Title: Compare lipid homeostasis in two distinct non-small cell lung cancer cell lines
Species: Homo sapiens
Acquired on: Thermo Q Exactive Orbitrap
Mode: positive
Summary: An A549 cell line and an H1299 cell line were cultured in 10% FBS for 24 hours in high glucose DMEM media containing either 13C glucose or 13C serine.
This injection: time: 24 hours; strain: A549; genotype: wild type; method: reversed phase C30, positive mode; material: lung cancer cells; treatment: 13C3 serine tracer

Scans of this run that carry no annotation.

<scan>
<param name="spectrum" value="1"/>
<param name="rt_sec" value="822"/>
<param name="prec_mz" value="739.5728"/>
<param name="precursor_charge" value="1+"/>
<mz>51.997 55.970 59.060 685.991 699.283 739.577</mz>
<int>22 20 30 38 42 100</int>
</scan>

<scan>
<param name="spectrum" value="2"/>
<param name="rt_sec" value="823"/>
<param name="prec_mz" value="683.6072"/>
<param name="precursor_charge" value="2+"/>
<mz>100.112 101.115 105.070 117.138 131.086 364.357 365.360 366.363 381.383 382.386 383.389 384.326 401.353 647.634</mz>
<int>72 20 9 15 7 10 23 16 45 100 65 33 9 90</int>
</scan>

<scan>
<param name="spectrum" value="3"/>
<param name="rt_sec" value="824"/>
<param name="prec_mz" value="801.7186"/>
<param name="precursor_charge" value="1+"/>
<mz>56.967 73.918 101.107 202.822 695.483</mz>
<int>23 24 100 28 35</int>
</scan>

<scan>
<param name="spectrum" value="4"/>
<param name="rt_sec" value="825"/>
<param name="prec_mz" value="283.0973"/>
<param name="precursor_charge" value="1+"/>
<mz>70.078 72.887 81.070 93.125 107.086 191.023 283.098</mz>
<int>40 33 58 40 39 76 100</int>
</scan>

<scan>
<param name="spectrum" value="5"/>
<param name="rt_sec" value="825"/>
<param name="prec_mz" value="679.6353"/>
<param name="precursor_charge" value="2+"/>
<mz>100.112 178.801 290.664 356.597 364.354 368.751 379.367 381.383 397.379 426.804 643.611 661.621 690.285 695.216</mz>
<int>100 24 28 23 33 24 42 90 49 27 30 66 26 27</int>
</scan>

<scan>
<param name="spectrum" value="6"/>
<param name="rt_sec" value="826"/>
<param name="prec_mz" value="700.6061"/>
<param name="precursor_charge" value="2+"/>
<mz>51.356 54.375 63.224 64.686 74.583 77.512 105.070 109.558 187.101 262.042 376.604 382.311 384.326 385.326</mz>
<int>25 25 26 27 32 27 53 31 32 35 32 35 100 45</int>
</scan>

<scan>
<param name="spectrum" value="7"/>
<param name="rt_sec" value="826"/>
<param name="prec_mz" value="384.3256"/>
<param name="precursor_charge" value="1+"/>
<mz>57.070 59.049 62.976 91.998 144.074 216.015 244.787 300.690 355.925 362.250</mz>
<int>65 91 59 97 66 74 67 78 100 84</int>
</scan>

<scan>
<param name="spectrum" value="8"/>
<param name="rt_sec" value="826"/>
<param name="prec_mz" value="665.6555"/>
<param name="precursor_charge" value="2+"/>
<mz>59.049 100.112 105.070 117.070 117.138 131.085 145.101 364.355 366.373 381.385 383.401 384.328 401.355 647.642</mz>
<int>22 96 49 24 21 32 18 25 21 100 92 73 25 37</int>
</scan>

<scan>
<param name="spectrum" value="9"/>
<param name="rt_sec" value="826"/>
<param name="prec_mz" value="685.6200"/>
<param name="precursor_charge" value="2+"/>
<mz>105.070 117.070 122.097 131.085 145.100 252.369 384.325 384.914 385.328 386.341 401.351 403.365 649.642 657.236</mz>
<int>55 10 7 14 5 5 47 5 5 100 16 15 7 5</int>
</scan>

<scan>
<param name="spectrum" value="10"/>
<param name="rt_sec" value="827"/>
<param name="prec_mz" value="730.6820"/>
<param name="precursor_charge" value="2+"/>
<mz>59.049 105.070 117.070 355.300 384.326 385.329 386.266 386.341 401.352 403.368 561.589 667.319 667.608 711.112</mz>
<int>6 26 6 7 69 6 4 100 42 29 4 4 9 4</int>
</scan>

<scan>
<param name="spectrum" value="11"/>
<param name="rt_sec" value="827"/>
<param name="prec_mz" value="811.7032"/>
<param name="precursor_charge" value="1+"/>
<mz>111.092</mz>
<int>100</int>
</scan>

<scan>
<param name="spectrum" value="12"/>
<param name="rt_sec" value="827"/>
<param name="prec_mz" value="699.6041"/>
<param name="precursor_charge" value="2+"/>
<mz>105.070 122.096 131.085 148.477 286.227 355.299 382.310 384.324 399.337 400.320 401.352 417.344 474.663 663.570</mz>
<int>65 18 22 15 15 26 40 100 31 34 43 35 16 20</int>
</scan>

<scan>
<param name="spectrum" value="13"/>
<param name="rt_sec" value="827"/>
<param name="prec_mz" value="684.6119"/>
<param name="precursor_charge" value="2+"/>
<mz>100.112 101.115 105.070 131.086 365.361 366.363 381.383 382.386 383.390 384.325 384.393 385.328 402.355 648.639</mz>
<int>55 15 17 12 17 11 19 53 73 40 33 56 21 100</int>
</scan>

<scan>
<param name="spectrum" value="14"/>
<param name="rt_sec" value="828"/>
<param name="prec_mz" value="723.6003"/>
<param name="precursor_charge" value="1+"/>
<mz>87.063 91.998 120.861 265.862 391.051 435.019 438.999 723.600</mz>
<int>1 2 1 1 2 2 1 100</int>
</scan>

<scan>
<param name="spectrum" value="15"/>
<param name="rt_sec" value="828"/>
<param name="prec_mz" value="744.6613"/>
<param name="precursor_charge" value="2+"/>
<mz>105.070 122.096 131.086 178.677 236.466 382.310 384.327 399.336 400.318 401.353 417.345 663.576 665.536 681.590</mz>
<int>60 18 23 22 24 35 100 24 21 82 62 28 18 19</int>
</scan>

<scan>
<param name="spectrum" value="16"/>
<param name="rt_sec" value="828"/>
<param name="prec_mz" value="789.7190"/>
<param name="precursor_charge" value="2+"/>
<mz>60.171 71.630 72.081 77.365 82.246 84.241 89.107 91.992 103.159 121.215 158.090 184.292 384.328 401.351</mz>
<int>12 11 100 11 12 10 80 20 13 12 15 14 28 19</int>
</scan>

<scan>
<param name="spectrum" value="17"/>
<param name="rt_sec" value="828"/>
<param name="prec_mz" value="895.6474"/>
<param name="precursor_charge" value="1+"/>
<mz>66.017 83.080 116.968 121.135 194.212 195.036 214.994 315.335 384.325 505.354 613.019 835.188</mz>
<int>5 5 52 7 6 100 6 8 8 7 6 7</int>
</scan>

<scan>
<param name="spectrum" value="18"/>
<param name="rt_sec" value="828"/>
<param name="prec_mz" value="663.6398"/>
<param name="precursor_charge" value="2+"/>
<mz>53.658 68.608 77.990 82.981 100.112 104.915 125.826 140.128 166.682 275.016 364.355 381.383 587.785 645.626</mz>
<int>11 10 10 11 60 10 12 10 11 11 34 100 14 35</int>
</scan>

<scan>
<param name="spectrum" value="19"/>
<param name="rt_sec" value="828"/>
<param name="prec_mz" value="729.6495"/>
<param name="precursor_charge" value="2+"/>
<mz>68.033 102.534 105.070 117.070 131.086 279.664 374.837 383.391 384.328 395.337 401.352 412.358 484.461 580.184</mz>
<int>20 21 24 27 26 23 23 30 95 21 64 100 27 23</int>
</scan>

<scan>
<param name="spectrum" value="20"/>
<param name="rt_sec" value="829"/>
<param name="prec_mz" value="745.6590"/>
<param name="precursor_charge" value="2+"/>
<mz>91.998 101.747 105.070 117.070 121.159 122.096 131.086 145.101 257.296 324.217 355.299 384.326 401.354 665.593</mz>
<int>18 10 34 16 10 11 19 14 10 9 12 100 43 11</int>
</scan>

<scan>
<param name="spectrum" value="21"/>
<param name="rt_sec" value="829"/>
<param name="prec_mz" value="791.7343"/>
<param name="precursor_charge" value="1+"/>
<mz>111.092</mz>
<int>100</int>
</scan>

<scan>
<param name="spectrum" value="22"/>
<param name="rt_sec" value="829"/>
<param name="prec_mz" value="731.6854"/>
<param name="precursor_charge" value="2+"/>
<mz>58.477 92.209 105.070 121.262 131.085 174.473 219.761 384.323 385.328 386.341 387.345 402.356 404.371 483.336</mz>
<int>13 14 66 15 17 13 14 33 52 71 100 20 19 15</int>
</scan>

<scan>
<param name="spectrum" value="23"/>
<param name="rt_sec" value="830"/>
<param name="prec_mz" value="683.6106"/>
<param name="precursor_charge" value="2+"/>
<mz>100.112 101.115 105.070 117.138 131.085 364.357 365.360 366.363 381.383 382.387 383.390 384.325 401.351 647.635</mz>
<int>63 18 7 14 6 8 22 14 45 91 67 31 9 100</int>
</scan>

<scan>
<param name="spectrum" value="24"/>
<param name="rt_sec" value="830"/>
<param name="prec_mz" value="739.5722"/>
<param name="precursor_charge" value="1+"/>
<mz>59.061 70.072 121.048 739.575</mz>
<int>29 18 20 100</int>
</scan>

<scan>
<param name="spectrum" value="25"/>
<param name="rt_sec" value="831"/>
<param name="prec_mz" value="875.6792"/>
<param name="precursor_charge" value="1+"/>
<mz>116.968 135.124 141.146 195.036 225.914 266.776 357.049 381.384 561.103 613.135 645.627 775.011</mz>
<int>77 29 24 100 26 27 31 61 34 27 55 33</int>
</scan>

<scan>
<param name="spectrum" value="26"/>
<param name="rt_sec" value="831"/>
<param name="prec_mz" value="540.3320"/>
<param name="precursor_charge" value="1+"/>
<mz>63.910 77.469 80.219 91.998 124.790 373.580 511.133</mz>
<int>76 73 75 85 83 89 100</int>
</scan>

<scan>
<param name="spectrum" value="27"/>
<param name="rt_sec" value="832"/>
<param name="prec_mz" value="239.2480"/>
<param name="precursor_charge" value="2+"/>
<mz>60.329 61.646 72.144 89.060 92.447 110.022 152.287 157.170 214.373 239.248</mz>
<int>3 3 3 6 3 3 3 9 3 100</int>
</scan>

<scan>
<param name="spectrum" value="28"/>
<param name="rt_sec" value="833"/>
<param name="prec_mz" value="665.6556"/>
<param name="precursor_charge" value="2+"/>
<mz>59.049 88.973 100.112 105.070 117.070 131.085 173.240 215.457 355.299 364.357 381.381 383.400 384.323 647.637</mz>
<int>16 17 100 40 26 21 16 15 23 17 92 74 69 52</int>
</scan>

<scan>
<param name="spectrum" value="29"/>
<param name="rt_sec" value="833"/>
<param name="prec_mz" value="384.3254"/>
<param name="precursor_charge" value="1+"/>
<mz>53.927 57.070 73.029 170.034 197.861 214.797 313.375 355.156</mz>
<int>66 86 84 79 84 81 81 100</int>
</scan>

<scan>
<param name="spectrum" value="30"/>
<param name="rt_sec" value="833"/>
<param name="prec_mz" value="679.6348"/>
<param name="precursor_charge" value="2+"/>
<mz>63.649 74.661 100.112 144.172 168.144 336.114 379.366 381.381 397.377 402.417 509.169 631.156 643.613 661.621</mz>
<int>20 19 79 26 22 26 35 100 49 20 22 25 61 72</int>
</scan>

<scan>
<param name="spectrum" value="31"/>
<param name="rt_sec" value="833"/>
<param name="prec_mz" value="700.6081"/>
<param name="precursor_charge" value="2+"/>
<mz>85.893 86.123 105.070 117.070 122.096 131.062 183.967 215.266 353.928 384.326 385.330 400.336 587.731 696.124</mz>
<int>33 30 100 33 37 31 32 31 32 66 52 32 32 33</int>
</scan>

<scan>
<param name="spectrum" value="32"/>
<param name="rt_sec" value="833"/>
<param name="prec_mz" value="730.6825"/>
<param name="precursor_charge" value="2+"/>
<mz>100.581 105.070 117.070 131.085 145.102 191.749 355.297 384.325 385.327 386.341 401.351 403.369 484.268 667.612</mz>
<int>6 38 8 9 7 6 6 62 6 100 35 28 6 8</int>
</scan>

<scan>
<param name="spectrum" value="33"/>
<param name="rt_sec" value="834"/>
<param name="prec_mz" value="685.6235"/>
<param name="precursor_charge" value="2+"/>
<mz>105.070 117.070 122.097 131.085 159.117 355.299 355.906 384.325 384.396 385.330 386.340 401.351 403.368 649.637</mz>
<int>55 9 9 13 5 10 6 59 5 6 100 11 12 10</int>
</scan>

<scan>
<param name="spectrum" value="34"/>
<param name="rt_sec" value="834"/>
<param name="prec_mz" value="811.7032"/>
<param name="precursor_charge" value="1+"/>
<mz>111.091 484.227</mz>
<int>100 3</int>
</scan>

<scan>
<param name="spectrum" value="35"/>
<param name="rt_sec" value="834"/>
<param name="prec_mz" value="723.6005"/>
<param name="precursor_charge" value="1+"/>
<mz>50.946 91.992 307.928 723.600</mz>
<int>1 2 2 100</int>
</scan>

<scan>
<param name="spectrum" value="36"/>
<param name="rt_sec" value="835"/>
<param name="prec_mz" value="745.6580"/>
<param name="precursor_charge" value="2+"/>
<mz>97.877 105.070 122.097 131.086 197.766 312.666 384.325 385.328 401.353 402.357 402.830 404.659 623.442 665.596</mz>
<int>11 19 11 18 12 11 100 26 85 17 12 13 13 21</int>
</scan>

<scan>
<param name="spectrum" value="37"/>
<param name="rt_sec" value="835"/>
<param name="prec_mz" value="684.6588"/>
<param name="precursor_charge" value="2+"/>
<mz>100.112 101.115 105.070 117.070 131.085 365.361 366.363 381.384 382.387 383.390 384.324 384.393 385.330 648.637</mz>
<int>94 30 37 17 19 22 25 28 80 100 41 31 53 67</int>
</scan>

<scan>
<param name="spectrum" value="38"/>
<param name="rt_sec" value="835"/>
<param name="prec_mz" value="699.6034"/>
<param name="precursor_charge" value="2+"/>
<mz>105.070 122.096 131.086 143.085 271.855 382.310 384.326 399.336 400.320 401.352 416.557 417.345 430.368 483.055</mz>
<int>89 15 38 13 12 42 100 29 13 32 13 36 13 14</int>
</scan>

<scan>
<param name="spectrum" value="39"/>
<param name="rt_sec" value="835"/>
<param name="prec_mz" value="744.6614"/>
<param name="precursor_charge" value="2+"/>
<mz>91.998 105.070 120.080 122.096 167.096 355.300 382.308 384.326 399.335 400.323 401.352 417.346 663.578 681.589</mz>
<int>17 42 9 19 10 13 26 100 26 25 43 29 26 20</int>
</scan>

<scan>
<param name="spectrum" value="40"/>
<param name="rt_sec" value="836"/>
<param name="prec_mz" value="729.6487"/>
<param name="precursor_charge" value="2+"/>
<mz>88.955 104.961 105.070 108.783 117.070 131.086 156.570 185.134 272.172 355.299 384.327 401.354 412.358 429.383</mz>
<int>18 19 56 17 42 52 18 20 17 18 100 45 100 22</int>
</scan>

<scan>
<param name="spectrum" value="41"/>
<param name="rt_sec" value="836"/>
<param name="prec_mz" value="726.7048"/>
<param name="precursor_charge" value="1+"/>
<mz>91.998 100.112 117.138 364.357 381.383 645.628 646.632</mz>
<int>6 35 5 24 100 54 3</int>
</scan>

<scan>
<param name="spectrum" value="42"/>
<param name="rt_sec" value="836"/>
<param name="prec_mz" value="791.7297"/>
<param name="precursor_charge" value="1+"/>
<mz>111.092</mz>
<int>100</int>
</scan>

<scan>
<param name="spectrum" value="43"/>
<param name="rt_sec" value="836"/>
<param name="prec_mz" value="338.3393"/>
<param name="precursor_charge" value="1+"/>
<mz>68.089 83.049 106.924 129.965 188.178 256.263 338.341</mz>
<int>4 3 4 4 4 100 62</int>
</scan>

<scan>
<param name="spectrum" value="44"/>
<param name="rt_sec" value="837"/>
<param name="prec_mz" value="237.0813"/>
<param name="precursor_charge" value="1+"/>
<mz>116.968 134.978 152.989 195.036 237.083</mz>
<int>100 11 5 33 3</int>
</scan>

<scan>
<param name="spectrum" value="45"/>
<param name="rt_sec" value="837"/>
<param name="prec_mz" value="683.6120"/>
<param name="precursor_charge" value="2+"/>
<mz>100.112 101.115 105.070 117.138 355.298 364.355 365.360 366.363 381.383 382.387 383.390 384.325 401.352 647.635</mz>
<int>48 15 9 10 6 9 19 13 37 80 58 35 10 100</int>
</scan>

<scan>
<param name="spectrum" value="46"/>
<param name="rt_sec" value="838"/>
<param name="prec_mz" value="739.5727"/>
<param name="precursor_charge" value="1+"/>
<mz>55.909 59.060 68.078 91.991 178.058 272.043 468.775 739.576</mz>
<int>30 52 30 35 33 35 43 100</int>
</scan>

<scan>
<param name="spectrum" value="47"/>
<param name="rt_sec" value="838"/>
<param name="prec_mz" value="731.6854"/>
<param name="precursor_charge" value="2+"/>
<mz>55.257 88.971 105.070 117.070 122.096 131.085 149.015 189.720 384.326 385.327 386.341 387.345 402.358 714.784</mz>
<int>9 13 50 11 13 23 10 9 38 38 77 100 14 15</int>
</scan>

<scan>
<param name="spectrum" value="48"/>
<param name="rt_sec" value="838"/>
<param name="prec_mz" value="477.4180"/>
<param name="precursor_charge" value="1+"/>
<mz>81.070 92.088 319.299 336.326 355.320 360.708 430.133</mz>
<int>39 30 82 100 38 34 41</int>
</scan>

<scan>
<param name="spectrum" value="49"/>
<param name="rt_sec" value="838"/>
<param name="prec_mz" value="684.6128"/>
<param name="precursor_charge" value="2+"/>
<mz>100.112 101.115 105.070 131.085 365.357 366.363 381.384 382.386 383.389 384.325 384.392 385.327 402.356 648.639</mz>
<int>47 31 29 27 20 16 28 74 91 42 38 59 24 100</int>
</scan>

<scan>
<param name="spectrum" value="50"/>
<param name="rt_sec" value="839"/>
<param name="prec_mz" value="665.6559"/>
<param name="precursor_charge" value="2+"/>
<mz>59.049 83.085 91.997 100.112 105.070 117.070 131.085 364.357 366.371 381.384 383.399 384.326 647.647 694.742</mz>
<int>13 14 13 87 35 17 22 17 19 90 100 59 51 13</int>
</scan>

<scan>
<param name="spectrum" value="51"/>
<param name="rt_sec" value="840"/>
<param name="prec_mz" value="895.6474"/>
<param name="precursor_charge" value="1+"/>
<mz>86.084 91.991 103.063 116.968 195.036 356.673 384.326 401.354 455.309 574.168 805.529</mz>
<int>5 11 6 43 100 7 9 7 6 8 7</int>
</scan>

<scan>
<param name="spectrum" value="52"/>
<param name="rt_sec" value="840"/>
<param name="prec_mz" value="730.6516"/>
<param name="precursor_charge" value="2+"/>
<mz>59.049 105.070 117.070 122.096 131.085 355.298 384.325 385.330 386.342 401.349 403.368 413.362 430.385 667.615</mz>
<int>8 49 12 7 12 5 54 11 100 25 23 10 5 10</int>
</scan>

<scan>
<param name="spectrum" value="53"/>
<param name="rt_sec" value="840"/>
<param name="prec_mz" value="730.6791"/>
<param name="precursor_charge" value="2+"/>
<mz>91.997 105.070 117.070 131.085 145.101 355.299 384.326 385.330 386.341 401.351 403.369 412.354 413.359 667.609</mz>
<int>8 35 7 17 5 6 65 11 100 24 25 7 11 11</int>
</scan>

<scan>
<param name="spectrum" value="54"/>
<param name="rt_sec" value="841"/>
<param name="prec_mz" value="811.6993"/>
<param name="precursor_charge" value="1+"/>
<mz>76.991 111.092 271.817 297.283 688.461 698.260 722.341</mz>
<int>3 100 3 3 4 3 3</int>
</scan>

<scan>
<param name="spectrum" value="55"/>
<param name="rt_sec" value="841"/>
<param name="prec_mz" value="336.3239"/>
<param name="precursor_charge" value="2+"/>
<mz>66.124 67.367 69.070 81.070 91.997 92.624 95.085 101.536 109.101 118.705 173.295 201.586 235.148 319.299</mz>
<int>39 34 64 100 58 41 70 43 78 38 41 48 41 64</int>
</scan>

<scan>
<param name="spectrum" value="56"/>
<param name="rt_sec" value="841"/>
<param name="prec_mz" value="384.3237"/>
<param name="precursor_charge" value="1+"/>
<mz>59.049 61.906 73.028 103.075 136.139 238.099 296.710 332.246</mz>
<int>55 36 59 100 57 51 53 55</int>
</scan>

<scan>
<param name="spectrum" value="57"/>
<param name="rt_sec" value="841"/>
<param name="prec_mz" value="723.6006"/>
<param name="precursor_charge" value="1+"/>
<mz>58.956 145.942 146.031 264.927 271.857 276.109 323.184 399.992 723.600</mz>
<int>2 2 2 2 2 2 2 2 100</int>
</scan>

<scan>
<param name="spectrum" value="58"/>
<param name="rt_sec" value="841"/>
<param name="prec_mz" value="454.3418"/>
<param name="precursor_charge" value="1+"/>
<mz>52.981 376.318 418.365 418.897 424.921</mz>
<int>8 100 97 10 11</int>
</scan>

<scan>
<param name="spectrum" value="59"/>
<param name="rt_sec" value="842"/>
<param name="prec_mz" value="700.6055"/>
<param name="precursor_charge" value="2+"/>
<mz>88.644 90.529 105.070 108.734 149.233 151.277 214.550 281.711 384.325 385.330 400.344 418.351 441.632 697.380</mz>
<int>30 29 77 27 28 28 30 29 100 59 45 47 28 32</int>
</scan>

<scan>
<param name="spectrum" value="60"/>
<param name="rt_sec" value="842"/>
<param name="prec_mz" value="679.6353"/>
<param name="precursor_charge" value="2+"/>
<mz>96.589 96.791 100.112 109.348 114.939 117.139 182.881 345.020 379.366 381.383 397.378 441.542 520.384 643.608</mz>
<int>20 19 100 21 21 31 23 22 55 90 70 23 22 48</int>
</scan>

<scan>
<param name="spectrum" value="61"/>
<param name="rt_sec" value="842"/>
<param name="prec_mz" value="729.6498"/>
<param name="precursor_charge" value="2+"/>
<mz>91.998 105.070 117.070 131.085 145.101 173.133 215.179 383.330 384.326 395.332 401.351 412.357 429.386 693.631</mz>
<int>14 63 31 28 21 8 9 19 100 8 35 83 38 14</int>
</scan>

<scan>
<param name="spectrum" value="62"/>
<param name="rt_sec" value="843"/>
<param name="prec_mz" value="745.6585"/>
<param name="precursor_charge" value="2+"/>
<mz>105.070 131.085 294.000 355.300 384.325 385.330 400.334 401.353 402.355 445.651 664.583 665.597 682.595 755.689</mz>
<int>24 13 8 10 100 19 8 69 8 8 9 23 10 8</int>
</scan>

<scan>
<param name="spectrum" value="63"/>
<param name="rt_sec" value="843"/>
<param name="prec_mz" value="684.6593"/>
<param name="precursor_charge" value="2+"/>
<mz>100.112 101.115 131.085 365.359 381.383 382.386 383.391 384.324 384.393 385.329 401.352 402.354 646.630 648.636</mz>
<int>35 16 16 12 21 48 69 35 28 41 16 21 17 100</int>
</scan>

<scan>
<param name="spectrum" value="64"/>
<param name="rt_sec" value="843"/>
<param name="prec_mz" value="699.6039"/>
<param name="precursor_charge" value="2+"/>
<mz>105.070 117.070 122.097 131.085 159.079 276.665 297.613 355.298 382.309 384.325 399.337 400.320 401.353 417.347</mz>
<int>56 13 15 21 12 13 12 14 26 100 18 18 37 28</int>
</scan>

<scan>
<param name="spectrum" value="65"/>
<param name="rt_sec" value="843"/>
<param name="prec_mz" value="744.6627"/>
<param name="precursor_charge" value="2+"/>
<mz>105.070 122.096 123.621 131.085 355.301 382.310 384.325 399.335 400.321 401.352 417.346 641.125 663.589 724.375</mz>
<int>60 25 15 27 18 28 100 24 30 33 32 16 18 16</int>
</scan>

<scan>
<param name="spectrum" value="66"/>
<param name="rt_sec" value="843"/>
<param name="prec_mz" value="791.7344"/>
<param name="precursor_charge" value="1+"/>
<mz>111.092 385.335</mz>
<int>100 3</int>
</scan>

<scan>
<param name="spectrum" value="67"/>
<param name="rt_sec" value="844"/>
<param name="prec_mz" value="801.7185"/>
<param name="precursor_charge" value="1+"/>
<mz>101.108 103.091 163.200 219.211 243.110 270.772 334.195</mz>
<int>81 77 99 89 93 99 100</int>
</scan>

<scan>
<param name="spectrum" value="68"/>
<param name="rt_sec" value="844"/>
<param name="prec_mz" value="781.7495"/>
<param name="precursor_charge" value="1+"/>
<mz>101.107 304.220 359.087 484.720 547.995 574.552</mz>
<int>100 81 71 91 82 85</int>
</scan>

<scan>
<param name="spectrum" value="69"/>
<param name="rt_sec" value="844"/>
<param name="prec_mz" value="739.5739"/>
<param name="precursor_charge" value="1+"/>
<mz>59.049 59.060 391.460 739.576</mz>
<int>14 43 19 100</int>
</scan>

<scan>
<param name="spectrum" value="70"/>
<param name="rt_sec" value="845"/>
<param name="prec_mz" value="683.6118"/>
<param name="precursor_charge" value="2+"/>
<mz>100.112 101.115 105.069 117.138 131.085 364.356 365.360 366.362 381.383 382.386 383.390 384.325 401.352 647.635</mz>
<int>48 15 6 6 6 8 17 9 33 73 49 30 11 100</int>
</scan>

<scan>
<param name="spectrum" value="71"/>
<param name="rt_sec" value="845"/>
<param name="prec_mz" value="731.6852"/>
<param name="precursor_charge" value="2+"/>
<mz>105.070 106.073 131.086 303.247 355.297 384.326 385.328 386.343 387.344 401.351 402.354 403.366 404.371 668.615</mz>
<int>42 16 13 11 13 48 72 68 100 12 33 20 28 14</int>
</scan>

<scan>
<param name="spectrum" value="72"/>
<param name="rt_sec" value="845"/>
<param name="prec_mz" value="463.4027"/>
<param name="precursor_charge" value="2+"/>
<mz>69.070 83.086 88.003 92.700 95.086 227.714 258.383 301.290 319.299 336.325 354.334 355.320 400.318 437.456</mz>
<int>25 33 27 26 41 25 28 49 88 100 53 38 53 25</int>
</scan>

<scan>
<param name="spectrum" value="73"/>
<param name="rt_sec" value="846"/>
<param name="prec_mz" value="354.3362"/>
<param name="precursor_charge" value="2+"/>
<mz>59.049 69.070 77.632 81.070 83.085 87.044 97.101 103.075 111.117 133.574 247.538 274.774 319.299 341.003</mz>
<int>25 17 14 10 32 15 27 100 15 11 11 11 15 11</int>
</scan>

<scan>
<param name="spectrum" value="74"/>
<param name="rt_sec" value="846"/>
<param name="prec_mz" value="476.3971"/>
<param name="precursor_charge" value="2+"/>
<mz>64.009 82.175 213.647 270.805</mz>
<int>76 77 93 100</int>
</scan>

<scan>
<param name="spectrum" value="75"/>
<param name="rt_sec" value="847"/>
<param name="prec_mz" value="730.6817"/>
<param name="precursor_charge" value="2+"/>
<mz>105.070 117.070 122.096 131.086 145.101 355.299 384.326 385.329 386.291 386.341 401.354 403.369 413.362 667.606</mz>
<int>60 14 8 16 7 9 64 9 6 100 20 15 7 8</int>
</scan>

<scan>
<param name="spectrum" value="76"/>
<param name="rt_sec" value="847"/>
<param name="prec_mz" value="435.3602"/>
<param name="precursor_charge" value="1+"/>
<mz>57.070 68.094 83.085 91.054 95.085 98.104 111.116 271.792 302.294 305.377 320.302 334.695 356.068</mz>
<int>28 29 45 32 37 48 31 38 50 39 100 37 38</int>
</scan>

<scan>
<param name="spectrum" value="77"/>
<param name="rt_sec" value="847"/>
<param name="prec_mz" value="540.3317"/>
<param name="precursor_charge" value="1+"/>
<mz>62.773 63.104 64.699 72.426 87.863 89.056 90.494 474.950</mz>
<int>74 62 79 81 76 88 81 100</int>
</scan>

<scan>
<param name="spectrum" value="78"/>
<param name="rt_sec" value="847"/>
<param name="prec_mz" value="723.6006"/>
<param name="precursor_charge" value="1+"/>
<mz>199.195 244.888 283.025 443.797 681.707 723.600</mz>
<int>1 1 1 1 1 100</int>
</scan>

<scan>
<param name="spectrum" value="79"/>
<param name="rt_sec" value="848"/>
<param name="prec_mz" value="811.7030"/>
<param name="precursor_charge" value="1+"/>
<mz>111.092</mz>
<int>100</int>
</scan>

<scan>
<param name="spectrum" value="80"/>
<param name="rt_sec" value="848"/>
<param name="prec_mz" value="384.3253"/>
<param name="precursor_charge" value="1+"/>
<mz>64.990 73.028 103.075 128.101</mz>
<int>69 100 85 76</int>
</scan>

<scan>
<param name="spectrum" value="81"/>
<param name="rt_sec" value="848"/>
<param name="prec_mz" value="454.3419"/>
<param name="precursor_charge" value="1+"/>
<mz>376.318 402.814 418.365</mz>
<int>100 3 77</int>
</scan>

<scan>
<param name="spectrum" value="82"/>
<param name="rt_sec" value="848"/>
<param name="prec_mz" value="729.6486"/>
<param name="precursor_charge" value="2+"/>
<mz>69.029 103.149 105.070 117.070 131.086 192.649 193.677 223.782 331.056 384.326 401.352 412.359 429.379 632.819</mz>
<int>17 18 36 28 42 20 20 20 22 100 55 95 52 19</int>
</scan>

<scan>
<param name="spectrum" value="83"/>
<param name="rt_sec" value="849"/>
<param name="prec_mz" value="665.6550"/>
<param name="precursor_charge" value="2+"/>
<mz>59.049 100.112 105.070 117.070 117.139 130.672 131.085 364.356 366.371 367.294 381.384 383.398 384.327 647.639</mz>
<int>19 100 23 16 14 14 27 34 20 14 100 100 56 81</int>
</scan>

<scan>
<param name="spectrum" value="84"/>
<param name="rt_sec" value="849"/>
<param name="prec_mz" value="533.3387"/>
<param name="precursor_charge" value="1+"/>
<mz>83.046 130.887 149.096 182.908 267.041 273.264 276.036 323.105 379.166 435.230 440.489 453.003 484.425 515.065</mz>
<int>10 11 28 11 23 14 12 66 100 60 12 14 14 14</int>
</scan>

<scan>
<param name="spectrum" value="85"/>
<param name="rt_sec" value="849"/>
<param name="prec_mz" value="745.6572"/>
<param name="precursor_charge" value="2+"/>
<mz>105.070 115.487 117.070 131.085 145.100 186.330 355.300 367.297 384.325 385.327 401.352 508.209 639.872 665.602</mz>
<int>18 6 10 9 7 6 11 8 100 11 95 7 7 42</int>
</scan>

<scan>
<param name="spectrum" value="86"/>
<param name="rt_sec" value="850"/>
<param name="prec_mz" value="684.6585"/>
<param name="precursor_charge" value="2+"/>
<mz>100.112 101.115 105.070 131.085 365.357 366.362 381.383 382.388 383.389 384.325 384.391 385.330 402.353 648.637</mz>
<int>32 15 23 18 18 12 19 54 59 31 27 54 20 100</int>
</scan>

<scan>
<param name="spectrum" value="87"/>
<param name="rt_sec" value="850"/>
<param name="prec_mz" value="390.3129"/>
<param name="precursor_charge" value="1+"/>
<mz>53.892 60.055 69.070 83.085 95.085 97.101 116.968 135.116 217.070 240.149 313.858 319.299 361.705</mz>
<int>44 42 58 70 70 55 54 54 48 48 55 100 65</int>
</scan>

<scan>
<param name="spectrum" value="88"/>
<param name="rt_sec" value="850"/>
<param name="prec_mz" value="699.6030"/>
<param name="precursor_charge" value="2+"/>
<mz>105.069 117.069 122.096 131.086 138.898 382.311 384.326 399.334 400.319 401.352 417.349 483.240 573.076 626.065</mz>
<int>100 32 24 42 15 28 90 32 17 32 32 17 17 15</int>
</scan>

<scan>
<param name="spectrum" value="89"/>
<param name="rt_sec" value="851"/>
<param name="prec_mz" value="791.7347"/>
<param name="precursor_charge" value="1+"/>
<mz>91.998 111.092</mz>
<int>4 100</int>
</scan>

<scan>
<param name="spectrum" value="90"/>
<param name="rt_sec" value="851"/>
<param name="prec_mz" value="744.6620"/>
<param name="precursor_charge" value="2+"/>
<mz>105.070 131.085 153.780 259.384 355.297 382.308 384.325 399.336 400.321 401.353 417.345 485.191 663.583 681.588</mz>
<int>83 26 21 19 23 49 100 32 38 49 41 23 31 33</int>
</scan>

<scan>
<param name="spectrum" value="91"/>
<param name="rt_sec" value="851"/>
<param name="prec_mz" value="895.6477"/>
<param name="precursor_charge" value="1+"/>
<mz>84.987 116.968 195.036 238.195 304.951 401.405 652.101 654.967 661.605 793.548 833.197</mz>
<int>6 43 100 6 7 6 7 6 7 7 7</int>
</scan>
